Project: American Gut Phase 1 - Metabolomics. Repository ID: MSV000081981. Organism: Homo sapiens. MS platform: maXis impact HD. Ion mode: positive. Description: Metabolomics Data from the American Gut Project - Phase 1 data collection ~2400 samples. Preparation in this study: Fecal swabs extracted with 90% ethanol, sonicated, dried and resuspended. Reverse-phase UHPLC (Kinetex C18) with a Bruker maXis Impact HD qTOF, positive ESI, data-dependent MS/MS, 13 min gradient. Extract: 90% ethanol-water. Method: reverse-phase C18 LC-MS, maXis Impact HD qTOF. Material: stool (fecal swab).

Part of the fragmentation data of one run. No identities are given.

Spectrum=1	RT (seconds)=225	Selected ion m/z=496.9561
mass/charge | RA
80.8976 | 11
89.0610 | 100
99.9898 | 12
118.0656 | 10
124.0811 | 20
133.0852 | 42
144.0777 | 26
147.0377 | 11
155.1014 | 17
166.0889 | 41
175.0838 | 12
177.1138 | 68
182.0622 | 14
195.0861 | 13
198.1066 | 11
206.1181 | 11
210.1171 | 17
221.1356 | 47
222.1445 | 10
232.1271 | 16
265.1415 | 11
284.1400 | 14
303.1242 | 13
307.8376 | 12
339.2182 | 12
352.9588 | 11
391.1962 | 12
396.3241 | 24
397.3344 | 11
414.3359 | 59
415.3356 | 18
416.3485 | 15
494.2950 | 61
495.2940 | 26

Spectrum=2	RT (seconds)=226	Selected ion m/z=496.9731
mass/charge | RA
89.0598 | 100
102.0686 | 32
107.0690 | 22
124.0837 | 19
133.0885 | 92
134.0892 | 12
144.0765 | 47
146.0944 | 18
166.0924 | 36
177.1117 | 82
188.1036 | 18
189.1072 | 20
190.1273 | 14
195.0885 | 10
210.1188 | 33
215.1237 | 23
221.1397 | 22
232.1307 | 32
233.7920 | 17
243.1471 | 12
254.1403 | 14
260.1571 | 12
276.1577 | 11
303.1799 | 13
309.1938 | 13
391.2274 | 20
396.3313 | 21
414.3352 | 16
437.2201 | 11
457.9326 | 11
476.9418 | 20
479.2908 | 30
494.2888 | 24
495.2981 | 12

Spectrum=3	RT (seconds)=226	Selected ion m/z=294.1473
mass/charge | RA
134.9719 | 6
146.0622 | 8
159.0705 | 31
160.0699 | 15
163.0760 | 4
168.1049 | 7
172.1417 | 7
177.0956 | 7
231.0092 | 6
235.1275 | 9
294.1500 | 100

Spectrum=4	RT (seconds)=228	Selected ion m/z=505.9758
mass/charge | RA
80.0557 | 11
87.0456 | 18
89.0607 | 100
91.0626 | 9
102.0689 | 42
124.0814 | 28
133.0874 | 58
144.0772 | 9
146.0942 | 19
152.9919 | 11
153.0601 | 10
155.1021 | 9
166.0918 | 8
177.1147 | 31
186.1388 | 10
187.0960 | 11
206.8038 | 13
221.1423 | 9
225.1837 | 10
236.9723 | 9
280.9946 | 8
281.0235 | 13
283.2082 | 9
291.1096 | 8
297.1677 | 13
299.1435 | 8
299.9807 | 9
301.0769 | 8
361.1348 | 8
387.0919 | 8
415.2574 | 11
440.0165 | 11
441.3234 | 7
460.3226 | 7
468.1053 | 9
482.2730 | 10

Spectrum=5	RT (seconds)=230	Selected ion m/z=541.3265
mass/charge | RA
80.0566 | 12
87.0469 | 7
89.0607 | 55
95.0484 | 7
102.0707 | 8
124.0807 | 7
133.0875 | 72
144.0791 | 7
166.0900 | 21
168.1104 | 7
169.1081 | 8
173.0625 | 9
177.1166 | 32
188.1060 | 10
199.1245 | 13
215.1298 | 100
221.1379 | 28
222.7978 | 12
232.1302 | 26
243.1515 | 24
259.1502 | 8
265.1685 | 24
303.1659 | 7
327.1563 | 10
331.1779 | 11
347.2080 | 9
370.1416 | 9
429.5033 | 9
436.2588 | 7
444.7893 | 7
522.2853 | 7
523.3086 | 16
524.3115 | 12
530.2411 | 8
533.6508 | 7
541.3207 | 13

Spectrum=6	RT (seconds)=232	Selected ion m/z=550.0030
mass/charge | RA
79.9845 | 7
80.0565 | 8
87.0462 | 8
89.0608 | 100
95.0910 | 9
102.0671 | 7
103.0379 | 7
111.0722 | 7
124.0788 | 15
133.0855 | 68
144.1056 | 10
146.0984 | 9
155.0988 | 10
164.1016 | 10
166.0862 | 18
175.0987 | 7
177.1132 | 51
178.1129 | 25
188.1048 | 8
199.0876 | 7
199.1223 | 13
210.1178 | 12
221.1351 | 9
233.0637 | 7
254.9218 | 7
255.0207 | 7
273.1967 | 7
300.1394 | 9
302.0494 | 8
365.1483 | 7
407.2324 | 8
448.2334 | 7
465.5323 | 7
483.2662 | 7
500.0301 | 7
548.2806 | 7

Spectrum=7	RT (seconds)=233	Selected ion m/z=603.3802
mass/charge | RA
89.0604 | 9
125.0958 | 8
133.0857 | 14
166.0862 | 4
177.1103 | 5
180.1020 | 5
189.1144 | 6
197.1197 | 6
203.1295 | 3
215.1288 | 100
216.1298 | 19
229.1912 | 3
233.1829 | 4
259.1555 | 16
260.1583 | 3
303.1797 | 21
317.1577 | 4
330.0044 | 4
347.2045 | 5
348.2047 | 5
356.9225 | 4
407.8387 | 4
419.2256 | 4
420.2220 | 4
485.3308 | 4
497.0991 | 3
567.3485 | 16
568.3644 | 5
569.3235 | 3
579.9901 | 4
584.6594 | 3
585.3419 | 18
586.3600 | 4
587.3505 | 5
601.1428 | 4
603.3864 | 17

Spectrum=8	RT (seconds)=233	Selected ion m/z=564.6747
mass/charge | RA
87.0455 | 20
89.0623 | 49
90.0640 | 7
102.0673 | 17
111.0732 | 7
117.0930 | 8
124.0842 | 21
131.0436 | 8
133.0855 | 93
146.0949 | 12
153.0852 | 7
155.1014 | 10
159.1063 | 8
164.1056 | 8
166.0985 | 10
175.1014 | 9
177.1122 | 100
195.0957 | 10
199.1277 | 8
221.1495 | 8
241.8348 | 12
242.1362 | 8
243.1594 | 19
244.1547 | 9
265.1478 | 8
274.1833 | 10
281.1609 | 12
298.1811 | 10
312.1039 | 9
314.8603 | 8
317.6964 | 7
321.8318 | 9
327.1193 | 7
354.1136 | 8
479.3151 | 7
555.6613 | 7

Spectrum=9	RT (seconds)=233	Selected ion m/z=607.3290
mass/charge | RA
89.0613 | 3
115.0770 | 2
125.0627 | 2
133.0856 | 5
147.1029 | 1
163.0316 | 3
167.0934 | 2
177.1200 | 3
180.1039 | 6
205.1239 | 1
211.1574 | 2
217.1043 | 3
221.1390 | 4
231.1118 | 1
285.1346 | 2
299.9547 | 2
301.1629 | 3
302.1616 | 2
303.1626 | 4
403.3432 | 2
432.1968 | 2
444.2475 | 2
468.2866 | 2
486.2639 | 2
544.0432 | 2
547.1385 | 2
565.1701 | 2
566.3736 | 2
577.3261 | 2
582.9728 | 1
583.0267 | 2
591.2073 | 1
604.3344 | 3
604.3864 | 2
605.0330 | 2
607.3284 | 100

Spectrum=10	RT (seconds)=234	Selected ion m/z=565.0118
mass/charge | RA
80.0548 | 10
87.0458 | 16
89.0617 | 100
89.9025 | 14
90.0635 | 23
102.0712 | 16
115.0757 | 11
119.0833 | 8
131.0668 | 15
133.0847 | 66
146.0268 | 10
146.0988 | 12
167.0761 | 10
177.1129 | 79
179.0675 | 10
191.1302 | 10
199.1227 | 17
206.0793 | 8
218.1009 | 12
221.1463 | 9
233.1421 | 16
265.1607 | 9
283.0218 | 9
283.1831 | 9
316.6949 | 9
321.0663 | 9
345.1083 | 9
353.2142 | 9
358.9705 | 9
397.2527 | 14
429.7104 | 11
507.1161 | 9
547.3583 | 10
549.3200 | 11
562.9707 | 10
563.0201 | 9

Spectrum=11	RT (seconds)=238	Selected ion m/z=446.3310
mass/charge | RA
85.0638 | 4
89.0626 | 5
123.0602 | 3
128.0659 | 5
140.1071 | 4
147.1195 | 9
159.1180 | 4
161.1306 | 5
165.1183 | 3
173.1364 | 3
210.1227 | 4
227.9985 | 4
240.1463 | 4
269.1904 | 3
271.2074 | 10
272.2103 | 4
273.2168 | 7
285.0399 | 4
287.2100 | 4
318.9983 | 3
324.0090 | 3
337.2523 | 3
345.1751 | 3
354.2493 | 3
383.2892 | 4
411.3249 | 4
419.9873 | 3
426.3059 | 4
427.1955 | 5
428.2390 | 3
428.3178 | 100
429.3149 | 36
430.3275 | 20
431.3510 | 5
440.0211 | 3
446.3251 | 39

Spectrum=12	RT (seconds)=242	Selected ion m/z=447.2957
mass/charge | RA
85.1024 | 2
154.0934 | 2
158.1194 | 2
163.1084 | 2
179.1000 | 2
186.0814 | 2
187.1495 | 2
210.1162 | 2
211.1064 | 2
229.2019 | 2
233.0438 | 2
245.1556 | 2
250.1258 | 2
253.1968 | 4
255.0618 | 3
271.2056 | 8
272.2137 | 2
274.2234 | 2
283.1694 | 2
283.2098 | 2
301.0908 | 2
338.8591 | 2
356.2785 | 2
359.4424 | 2
375.0771 | 2
409.2872 | 2
420.9327 | 2
422.1672 | 2
428.3156 | 47
429.3157 | 11
430.3290 | 6
431.2704 | 2
432.3223 | 2
445.2434 | 2
445.2943 | 2
447.2958 | 100
